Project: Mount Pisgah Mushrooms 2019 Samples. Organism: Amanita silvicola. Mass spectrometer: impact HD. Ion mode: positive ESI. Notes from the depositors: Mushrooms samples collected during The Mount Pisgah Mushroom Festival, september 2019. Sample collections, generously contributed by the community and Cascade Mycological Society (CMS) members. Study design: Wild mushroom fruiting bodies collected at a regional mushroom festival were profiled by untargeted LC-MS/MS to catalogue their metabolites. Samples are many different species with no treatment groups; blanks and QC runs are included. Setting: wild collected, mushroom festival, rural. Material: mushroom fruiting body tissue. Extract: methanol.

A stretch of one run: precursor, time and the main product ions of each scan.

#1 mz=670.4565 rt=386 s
mz <- c(117.0629, 154.9906, 157.0809, 175.1114, 186.1009, 233.1571, 291.2066, 313.1856, 331.2001, 335.2047, 344.2170, 349.2256, 350.2307, 371.2271, 375.2509, 389.2388, 447.2875, 448.2860, 505.3286, 563.3725, 573.4841, 574.4866, 575.5021, 621.4188, 622.0318, 667.4608, 668.5085, 670.4568)
abundance <- c(58, 9, 17, 36, 30, 40, 8, 8, 13, 9, 8, 73, 16, 8, 10, 26, 12, 8, 23, 11, 12, 8, 22, 14, 28, 18, 16, 999)

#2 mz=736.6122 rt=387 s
mz <- c(95.0553, 144.0771, 184.0525, 185.0565, 236.1328, 237.1360, 456.3629, 457.3652, 474.3755, 475.3763, 476.3826, 480.3639, 498.3746, 499.3773, 500.3887, 599.5032, 600.5048, 646.5089, 733.5691, 736.6112)
abundance <- c(16, 24, 148, 22, 135, 19, 64, 21, 383, 126, 23, 46, 154, 52, 17, 100, 36, 22, 17, 999)

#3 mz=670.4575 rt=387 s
mz <- c(99.0512, 115.0474, 117.0624, 157.0787, 175.1099, 184.0531, 186.1041, 215.1254, 233.1592, 234.1606, 331.2128, 349.2259, 371.2302, 389.2436, 447.2859, 505.3331, 506.3333, 545.3655, 563.3695, 564.3738, 573.4865, 575.4999, 621.4152, 622.0291, 622.4163, 623.0358, 668.5084, 670.4551)
abundance <- c(10, 10, 41, 38, 35, 8, 32, 19, 21, 8, 10, 72, 17, 29, 44, 25, 13, 8, 15, 10, 21, 12, 11, 16, 9, 10, 18, 999)

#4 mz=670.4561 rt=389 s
mz <- c(115.0484, 117.0642, 157.0789, 157.0981, 175.1116, 186.1053, 233.1581, 244.1564, 255.1369, 301.1999, 331.2086, 337.2638, 343.2115, 349.2249, 350.2286, 389.2413, 447.2873, 505.3316, 563.3739, 573.4897, 574.4940, 575.4988, 621.4190, 622.0320, 623.0274, 667.4515, 667.5044, 670.4561)
abundance <- c(24, 46, 18, 20, 43, 25, 21, 13, 20, 14, 27, 16, 18, 74, 20, 32, 40, 21, 26, 17, 14, 38, 30, 33, 17, 17, 13, 999)

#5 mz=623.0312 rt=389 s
mz <- c(125.9652, 287.9354, 331.9449, 351.9491, 393.9628, 395.9583, 413.9686, 415.9665, 455.9836, 457.9783, 475.9875, 477.9841, 540.0031, 541.0043, 558.0145, 623.0314)
abundance <- c(54, 40, 91, 58, 162, 39, 135, 98, 138, 47, 170, 280, 799, 107, 258, 999)

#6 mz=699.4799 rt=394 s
mz <- c(95.0546, 117.0635, 154.9868, 175.1122, 186.1033, 233.1589, 263.2223, 265.2378, 291.2054, 337.2636, 389.2416, 447.2902, 505.3322, 561.4869, 563.3798, 599.5032, 600.5040, 601.5132, 602.5172, 603.5352, 604.5393, 696.5773, 697.5874, 699.4780)
abundance <- c(19, 42, 24, 49, 30, 29, 51, 16, 16, 32, 21, 24, 24, 60, 20, 403, 146, 72, 19, 66, 23, 23, 18, 999)

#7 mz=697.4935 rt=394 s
mz <- c(81.0374, 95.0562, 109.0729, 117.0639, 123.0894, 154.9869, 175.1128, 186.1033, 233.1595, 245.2090, 263.2220, 264.2242, 265.2401, 313.1898, 337.2617, 339.2823, 371.2384, 389.2403, 447.2874, 505.3311, 561.4825, 563.3757, 599.5018, 600.5077, 601.5156, 603.5367, 679.4600, 695.4515)
abundance <- c(85, 92, 85, 232, 60, 86, 178, 54, 115, 53, 196, 53, 56, 76, 148, 56, 59, 111, 144, 100, 72, 100, 999, 463, 172, 133, 58, 60)

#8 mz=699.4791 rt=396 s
mz <- c(117.0652, 123.0905, 135.0917, 154.9864, 157.0799, 175.1117, 186.1031, 233.1570, 263.2222, 265.2362, 337.2668, 338.2655, 389.2429, 447.2853, 505.3280, 561.4847, 563.3756, 599.5026, 600.5060, 601.5121, 602.5179, 603.5341, 604.5344, 621.4256, 679.4653, 696.5791, 697.4868, 699.4774)
abundance <- c(26, 21, 18, 17, 18, 47, 24, 28, 53, 16, 49, 18, 41, 47, 28, 29, 23, 381, 177, 57, 21, 88, 24, 19, 17, 25, 18, 999)

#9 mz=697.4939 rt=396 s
mz <- c(81.0387, 95.0563, 109.0736, 117.0636, 121.0736, 123.0887, 149.1076, 154.9852, 161.1115, 175.1120, 186.1036, 233.1596, 261.2079, 263.2220, 313.1868, 337.2643, 389.2422, 447.2852, 505.3271, 506.3396, 563.3758, 564.3749, 599.5022, 600.5042, 601.5116, 603.5348, 621.4196, 679.4679)
abundance <- c(66, 98, 122, 269, 77, 87, 92, 97, 65, 145, 83, 105, 76, 211, 98, 171, 221, 161, 153, 57, 148, 69, 999, 549, 179, 214, 107, 93)

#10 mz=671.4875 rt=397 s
mz <- c(95.0560, 123.0162, 133.0764, 137.0699, 184.0516, 185.0757, 317.1970, 318.2015, 321.2259, 335.2082, 336.2130, 337.2668, 338.2711, 341.1982, 343.2103, 349.2262, 350.2234, 351.2450, 373.2271, 374.2292, 391.2387, 392.2407, 575.4968, 653.4773, 654.4769, 655.4804, 669.4689, 671.4868)
abundance <- c(8, 5, 5, 5, 5, 6, 49, 15, 6, 90, 18, 31, 12, 23, 11, 54, 9, 9, 29, 7, 39, 8, 6, 117, 54, 8, 22, 999)

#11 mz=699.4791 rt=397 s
mz <- c(117.0641, 135.0918, 154.9891, 175.1131, 186.1035, 245.2106, 263.2210, 265.2364, 337.2614, 338.2669, 339.2809, 389.2426, 447.2860, 505.3323, 561.4896, 563.3719, 599.5029, 600.5030, 601.5137, 602.5253, 603.5350, 604.5362, 696.5782, 697.5795, 699.4769)
abundance <- c(40, 26, 32, 46, 49, 31, 62, 26, 46, 21, 29, 32, 34, 48, 24, 35, 532, 244, 77, 23, 108, 26, 50, 27, 999)

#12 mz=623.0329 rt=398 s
mz <- c(289.9286, 291.9248, 331.9420, 349.2267, 351.9498, 373.9567, 393.9626, 395.9587, 413.9695, 415.9677, 455.9835, 457.9767, 475.9878, 477.9856, 540.0043, 541.0118, 558.0168, 623.0327)
abundance <- c(41, 43, 100, 46, 91, 43, 186, 46, 145, 139, 160, 47, 213, 338, 830, 80, 300, 999)

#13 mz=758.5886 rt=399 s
mz <- c(184.0527, 185.0556, 671.5226, 672.5273, 758.5848)
abundance <- c(999, 57, 131, 48, 118)

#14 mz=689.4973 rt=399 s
mz <- c(95.0557, 237.2039, 311.2507, 367.2337, 549.4842, 550.4889, 551.4907, 686.4453, 686.9602, 687.4578, 689.4989)
abundance <- c(71, 55, 41, 41, 999, 336, 42, 64, 52, 77, 360)

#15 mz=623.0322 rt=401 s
mz <- c(277.2043, 289.9282, 331.9438, 393.9641, 395.9552, 413.9701, 415.9656, 455.9815, 457.9750, 475.9890, 477.9862, 540.0045, 541.0081, 558.0162, 620.4089, 620.9114, 621.4116, 623.0317)
abundance <- c(51, 42, 90, 183, 45, 133, 105, 188, 62, 147, 333, 823, 113, 269, 392, 312, 140, 999)

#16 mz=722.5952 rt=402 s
mz <- c(117.0634, 144.0775, 236.1335, 289.2014, 442.3468, 443.3517, 460.3592, 461.3622, 462.3639, 480.3653, 498.3758, 499.3781, 578.5203, 599.5048, 600.4990, 621.4860, 622.4908, 722.5953)
abundance <- c(19, 19, 134, 18, 67, 23, 398, 115, 19, 44, 166, 49, 24, 24, 16, 33, 22, 999)

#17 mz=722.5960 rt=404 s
mz <- c(175.1113, 236.1325, 442.3492, 460.3586, 461.3612, 480.3643, 498.3747, 499.3805, 578.5222, 599.5010, 600.5057, 621.4855, 622.4893, 625.5146, 719.4742, 722.5952)
abundance <- c(18, 135, 54, 414, 110, 53, 149, 47, 37, 45, 21, 40, 31, 17, 23, 999)

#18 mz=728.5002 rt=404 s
mz <- c(87.0143, 117.0639, 157.0806, 157.1002, 175.1106, 184.0524, 185.0554, 186.1028, 233.1556, 291.2043, 313.1906, 331.2025, 389.2464, 390.2512, 447.2862, 505.3308, 563.3770, 589.4876, 591.5258, 621.4212, 629.4809, 645.5098, 679.4608, 685.4311, 724.6025, 725.4932, 725.6049, 728.4998)
abundance <- c(15, 52, 29, 19, 50, 325, 22, 40, 16, 13, 22, 14, 38, 18, 42, 28, 34, 18, 16, 16, 15, 14, 18, 16, 17, 18, 77, 999)

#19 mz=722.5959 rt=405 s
mz <- c(144.0780, 236.1320, 442.3494, 460.3591, 461.3608, 462.3644, 480.3624, 498.3762, 499.3798, 578.5191, 599.4993, 600.5046, 601.5135, 603.5313, 604.5386, 621.4871, 622.4885, 625.5185, 719.4720, 722.5964)
abundance <- c(21, 127, 49, 369, 125, 19, 40, 126, 35, 49, 40, 23, 18, 24, 19, 55, 30, 25, 25, 999)

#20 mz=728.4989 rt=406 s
mz <- c(105.0410, 115.0482, 117.0630, 157.0789, 175.1117, 184.0529, 185.0578, 186.1029, 215.1248, 389.2460, 447.2892, 505.3366, 563.3773, 591.5321, 645.5099, 679.4496, 724.5984, 725.4272, 725.5110, 725.6046, 728.4998)
abundance <- c(24, 30, 75, 36, 59, 565, 32, 29, 26, 38, 60, 50, 36, 27, 28, 36, 47, 24, 32, 119, 999)

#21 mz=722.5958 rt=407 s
mz <- c(120.9396, 144.0782, 236.1319, 237.1364, 442.3484, 460.3587, 461.3623, 462.3618, 480.3683, 498.3764, 499.3779, 500.3840, 578.5179, 599.5032, 600.5063, 603.5319, 604.5345, 621.4847, 622.4908, 623.4957, 625.5170, 706.5610, 719.4665, 720.4667, 722.5952)
abundance <- c(16, 21, 131, 21, 61, 328, 85, 18, 43, 140, 38, 15, 44, 50, 25, 27, 16, 72, 31, 17, 39, 17, 23, 23, 999)

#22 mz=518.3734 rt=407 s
mz <- c(184.0529, 249.0535, 305.1178, 306.1235, 361.1835, 362.1857, 417.2487, 418.2520, 473.3117, 474.3186)
abundance <- c(71, 54, 274, 51, 999, 214, 441, 117, 176, 58)

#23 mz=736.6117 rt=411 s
mz <- c(120.9389, 163.9855, 184.0522, 236.1329, 237.1360, 456.3648, 457.3716, 474.3752, 475.3779, 476.3775, 480.3639, 481.3684, 498.3755, 499.3771, 500.3840, 575.5032, 576.5076, 597.4839, 598.4879, 599.5056, 601.5179, 695.4659, 696.4727, 736.6114)
abundance <- c(38, 110, 14, 93, 13, 47, 14, 322, 89, 17, 41, 13, 115, 35, 16, 53, 20, 72, 24, 19, 18, 40, 19, 999)

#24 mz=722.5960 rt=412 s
mz <- c(120.9400, 144.0785, 236.1329, 442.3469, 460.3597, 461.3619, 462.3646, 480.3657, 481.3687, 498.3766, 499.3820, 576.5108, 577.5115, 578.5168, 579.5215, 599.5037, 600.5060, 601.5178, 603.5312, 604.5364, 621.4829, 622.4871, 625.5189, 706.5653, 719.4671, 720.4804, 720.9866, 722.5964)
abundance <- c(31, 19, 116, 43, 364, 96, 22, 48, 22, 148, 39, 23, 19, 120, 29, 57, 22, 24, 43, 20, 90, 63, 40, 33, 27, 75, 41, 999)

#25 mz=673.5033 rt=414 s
mz <- c(119.0587, 123.0559, 153.1039, 317.2000, 319.2089, 335.2123, 336.2103, 339.2778, 340.2856, 349.2324, 391.2408, 392.2478, 561.4841, 577.5060, 655.4927, 656.4944, 657.5094, 670.5314, 671.4831, 671.5494, 673.5020)
abundance <- c(10, 6, 6, 11, 8, 18, 12, 7, 6, 7, 21, 7, 7, 15, 143, 75, 14, 6, 60, 11, 999)

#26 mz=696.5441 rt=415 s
mz <- c(96.0517, 133.0759, 247.2251, 258.2274, 259.2284, 262.2397, 276.2549, 277.2581, 278.2634, 294.2674, 324.2782, 337.2673, 339.2810, 354.2901, 516.4742, 517.4739, 518.4900, 519.4920, 534.4875, 535.4891, 597.4879, 598.4893, 599.5000, 600.5022, 603.5356, 696.5524)
abundance <- c(49, 50, 47, 143, 161, 129, 999, 245, 45, 147, 40, 43, 48, 123, 290, 119, 107, 47, 73, 45, 209, 75, 196, 69, 47, 60)

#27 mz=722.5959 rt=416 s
mz <- c(120.9390, 144.0775, 236.1338, 442.3485, 443.3506, 460.3597, 461.3617, 480.3636, 498.3772, 499.3773, 577.5054, 578.5158, 579.5177, 599.5055, 600.5091, 601.5170, 603.5307, 604.5388, 621.4879, 622.4895, 623.4999, 625.5147, 626.5196, 685.4424, 719.4625, 720.4827, 720.9873, 722.5945)
abundance <- c(45, 27, 135, 42, 26, 382, 115, 63, 177, 31, 41, 152, 30, 69, 39, 23, 84, 36, 120, 52, 38, 67, 35, 24, 55, 60, 27, 999)

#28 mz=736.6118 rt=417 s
mz <- c(120.9395, 144.0780, 163.9858, 184.0536, 236.1323, 456.3641, 457.3678, 474.3757, 475.3776, 476.3830, 480.3651, 481.3686, 498.3755, 499.3792, 575.5032, 576.5056, 597.4861, 598.4910, 599.4984, 601.5205, 619.4719, 620.4744, 695.4629, 696.4667, 717.4499, 736.6124)
abundance <- c(42, 15, 113, 16, 96, 47, 14, 339, 88, 16, 29, 15, 126, 41, 48, 16, 90, 39, 20, 74, 56, 21, 39, 18, 30, 999)

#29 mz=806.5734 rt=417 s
mz <- c(86.0655, 120.9378, 146.9579, 164.9697, 184.0529, 185.0569, 207.9793, 465.2321, 498.3698, 599.5022, 601.5195, 602.5193, 603.5342, 621.4874, 622.4881, 623.5008, 624.5049, 625.5078, 736.5414, 745.4816, 746.4837, 747.4964, 748.5021, 749.5028, 786.5918, 787.5945, 804.5575, 806.5701)
abundance <- c(116, 45, 810, 42, 999, 63, 454, 61, 51, 48, 225, 79, 102, 226, 105, 539, 239, 67, 46, 139, 62, 385, 243, 61, 237, 67, 240, 755)

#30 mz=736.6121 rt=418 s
mz <- c(120.9389, 144.0782, 163.9862, 236.1335, 456.3619, 474.3744, 475.3797, 476.3804, 480.3650, 481.3669, 498.3748, 499.3785, 575.5030, 576.5071, 597.4847, 598.4880, 599.5016, 601.5206, 619.4691, 620.4703, 695.4645, 717.4473, 736.6116)
abundance <- c(34, 15, 94, 89, 44, 350, 90, 18, 39, 14, 125, 35, 49, 22, 75, 21, 20, 48, 41, 17, 33, 23, 999)

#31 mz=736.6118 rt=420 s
mz <- c(120.9388, 144.0772, 163.9862, 236.1328, 237.1365, 456.3617, 474.3743, 475.3785, 476.3803, 480.3646, 481.3640, 498.3764, 499.3784, 575.5037, 597.4849, 598.4932, 599.4974, 601.5182, 619.4692, 695.4607, 717.4521, 736.6118)
abundance <- c(32, 19, 72, 97, 14, 44, 330, 90, 16, 47, 13, 118, 38, 40, 52, 18, 21, 62, 29, 25, 16, 999)

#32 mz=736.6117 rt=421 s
mz <- c(120.9382, 144.0769, 163.9853, 236.1331, 237.1351, 456.3641, 474.3747, 475.3774, 476.3815, 480.3650, 498.3757, 499.3791, 575.4996, 597.4855, 598.4902, 601.5176, 619.4708, 695.4659, 736.6113)
abundance <- c(18, 14, 55, 101, 16, 52, 317, 80, 15, 35, 119, 41, 28, 45, 19, 50, 19, 25, 999)

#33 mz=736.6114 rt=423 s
mz <- c(120.9403, 144.0778, 163.9854, 236.1331, 237.1369, 456.3607, 457.3659, 474.3752, 475.3776, 476.3815, 480.3627, 498.3753, 499.3790, 500.3784, 575.5005, 597.4835, 601.5196, 619.4721, 695.4635, 736.6111)
abundance <- c(22, 16, 42, 107, 14, 42, 14, 327, 94, 18, 34, 137, 38, 14, 20, 36, 38, 14, 18, 999)

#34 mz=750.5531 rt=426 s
mz <- c(496.3226, 750.5523)
abundance <- c(7, 999)

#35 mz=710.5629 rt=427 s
mz <- c(123.0902, 236.1337, 259.2278, 272.2440, 276.2550, 277.2575, 294.2664, 338.2972, 368.3087, 472.3594, 473.3633, 474.3740, 475.3803, 495.2637, 530.4910, 531.4939, 532.5008, 548.5043, 571.4691, 575.5039, 607.3881, 663.4593)
abundance <- c(46, 99, 158, 113, 999, 244, 103, 50, 115, 128, 40, 225, 66, 68, 210, 103, 64, 56, 40, 45, 44, 64)

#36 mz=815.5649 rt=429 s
mz <- c(117.0646, 157.0797, 157.1005, 162.9316, 175.1123, 184.0523, 186.1031, 207.9791, 215.1260, 233.1579, 244.1477, 273.1721, 291.2057, 302.6914, 313.1898, 337.1116, 337.2230, 505.3279, 563.3744, 621.4235, 679.4579, 750.5494, 751.5692, 761.4512, 812.5267, 813.5399, 813.5933, 815.5627)
abundance <- c(83, 31, 19, 19, 79, 130, 64, 36, 19, 52, 24, 19, 23, 17, 17, 18, 18, 19, 31, 28, 24, 80, 22, 30, 20, 22, 23, 999)

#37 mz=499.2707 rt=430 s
mz <- c(121.0740, 132.0773, 144.0781, 235.1186, 236.1324, 237.1354, 339.2758, 480.3621, 481.3712, 482.3708, 497.2743, 499.2714)
abundance <- c(45, 44, 60, 48, 999, 130, 65, 134, 47, 53, 74, 552)

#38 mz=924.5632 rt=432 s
mz <- c(163.9853, 206.0006, 228.0654, 290.0268, 308.0402, 326.0504, 327.0521, 599.5020, 621.4865, 622.4888, 719.4661, 720.4667, 888.5399, 924.5629)
abundance <- c(45, 120, 47, 345, 150, 999, 103, 77, 126, 69, 129, 62, 82, 430)

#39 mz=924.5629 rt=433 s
mz <- c(163.9855, 205.9997, 228.0676, 290.0273, 308.0388, 326.0503, 327.0541, 599.5046, 621.4838, 622.4909, 719.4639, 720.4710, 888.5436, 924.5632)
abundance <- c(44, 125, 44, 340, 156, 999, 105, 74, 119, 46, 116, 54, 70, 458)

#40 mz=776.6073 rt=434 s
mz <- c(184.0529, 496.3600, 758.5970, 759.5997)
abundance <- c(999, 52, 206, 103)

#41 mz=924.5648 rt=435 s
mz <- c(163.9859, 184.0525, 206.0005, 228.0645, 290.0274, 308.0381, 326.0503, 327.0532, 599.5015, 603.5372, 621.4866, 622.4901, 719.4606, 720.4686, 762.5112, 888.5446, 924.5633)
abundance <- c(50, 44, 118, 42, 346, 98, 999, 112, 76, 40, 139, 47, 115, 46, 49, 70, 422)

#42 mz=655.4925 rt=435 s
mz <- c(81.0370, 97.0728, 105.0388, 122.0729, 123.0138, 237.0948, 264.2549, 265.2403, 278.2029, 282.2654, 283.2693, 300.2774, 303.2222, 310.2976, 319.2119, 327.3241, 337.2664, 375.2431, 538.5144, 602.5869, 620.5925, 621.6058, 638.4131, 638.6074, 639.6121, 640.6288, 653.4711, 655.4901)
abundance <- c(22, 25, 29, 26, 29, 33, 83, 53, 22, 312, 57, 113, 30, 35, 47, 22, 25, 26, 23, 36, 57, 29, 28, 190, 120, 22, 55, 999)

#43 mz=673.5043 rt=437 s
mz <- c(109.0489, 123.0888, 125.0724, 135.0925, 137.0733, 335.2082, 336.2164, 343.2124, 345.1419, 351.2423, 353.2661, 391.2396, 392.2417, 577.5180, 670.5604, 671.4324, 671.4917, 671.5555, 673.5043)
abundance <- c(46, 40, 42, 47, 47, 87, 57, 56, 43, 279, 35, 109, 87, 102, 35, 50, 227, 102, 999)

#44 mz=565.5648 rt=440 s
mz <- c(281.2822, 282.2657, 283.2691, 299.2926, 300.2978, 309.3144, 310.2985, 311.3024, 327.3261, 565.5658)
abundance <- c(201, 999, 214, 302, 86, 125, 966, 212, 276, 44)

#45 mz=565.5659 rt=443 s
mz <- c(281.2822, 282.2657, 283.2700, 284.2732, 299.2926, 300.2949, 309.3134, 310.2997, 311.3028, 327.3260, 328.3299, 565.5658)
abundance <- c(157, 999, 192, 47, 235, 82, 153, 922, 219, 268, 70, 100)

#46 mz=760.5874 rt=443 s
mz <- c(184.0527, 185.0560, 671.5253, 672.5283, 758.5919, 760.5885)
abundance <- c(999, 53, 101, 45, 87, 59)

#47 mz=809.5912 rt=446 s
mz <- c(86.0660, 146.9577, 184.0519, 207.9789, 265.2378, 467.2432, 601.5201, 602.5256, 603.5357, 604.5384, 622.4874, 623.4988, 624.5057, 625.5171, 626.5184, 627.5247, 643.5327, 747.4951, 748.4951, 749.5117, 750.5176, 751.5170, 806.5666, 807.5746, 809.5889)
abundance <- c(73, 999, 132, 181, 50, 62, 55, 43, 299, 127, 65, 174, 65, 603, 227, 85, 91, 162, 59, 597, 214, 61, 283, 152, 435)

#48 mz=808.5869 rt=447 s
mz <- c(86.0656, 146.9578, 164.9702, 184.0527, 207.9793, 467.2480, 599.5042, 600.5084, 601.5161, 603.5364, 604.5379, 621.4874, 622.4905, 623.4996, 624.5045, 625.5176, 626.5199, 627.5243, 643.5248, 746.4838, 747.4913, 749.5146, 750.5126, 751.5220, 804.5535, 805.5588, 806.5673, 808.5856)
abundance <- c(92, 999, 40, 63, 127, 66, 60, 69, 61, 198, 106, 81, 210, 193, 71, 449, 202, 63, 41, 153, 135, 379, 191, 47, 41, 200, 183, 569)

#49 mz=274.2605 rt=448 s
mz <- c(88.0451, 100.0825, 106.0542, 135.0914, 147.0920, 155.0626, 172.0682, 230.1234, 256.2458, 274.2614)
abundance <- c(94, 49, 74, 45, 43, 43, 52, 56, 164, 999)

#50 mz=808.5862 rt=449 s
mz <- c(86.0653, 146.9578, 147.9615, 184.0521, 207.9788, 265.2392, 498.3733, 600.5036, 601.5164, 603.5339, 604.5402, 621.4852, 622.4903, 623.4974, 624.5034, 625.5177, 626.5214, 627.5207, 643.5325, 746.4893, 747.4930, 748.4982, 749.5106, 750.5133, 751.5154, 805.5596, 806.5698, 808.5867)
abundance <- c(91, 999, 53, 55, 144, 59, 66, 101, 86, 229, 72, 82, 279, 225, 59, 443, 233, 61, 68, 189, 156, 54, 431, 211, 52, 281, 228, 708)

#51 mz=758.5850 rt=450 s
mz <- c(184.0529, 185.0561, 500.3912, 575.5048, 603.5318, 671.5248, 672.5292, 684.5543, 758.5927)
abundance <- c(999, 71, 43, 50, 50, 142, 55, 45, 123)
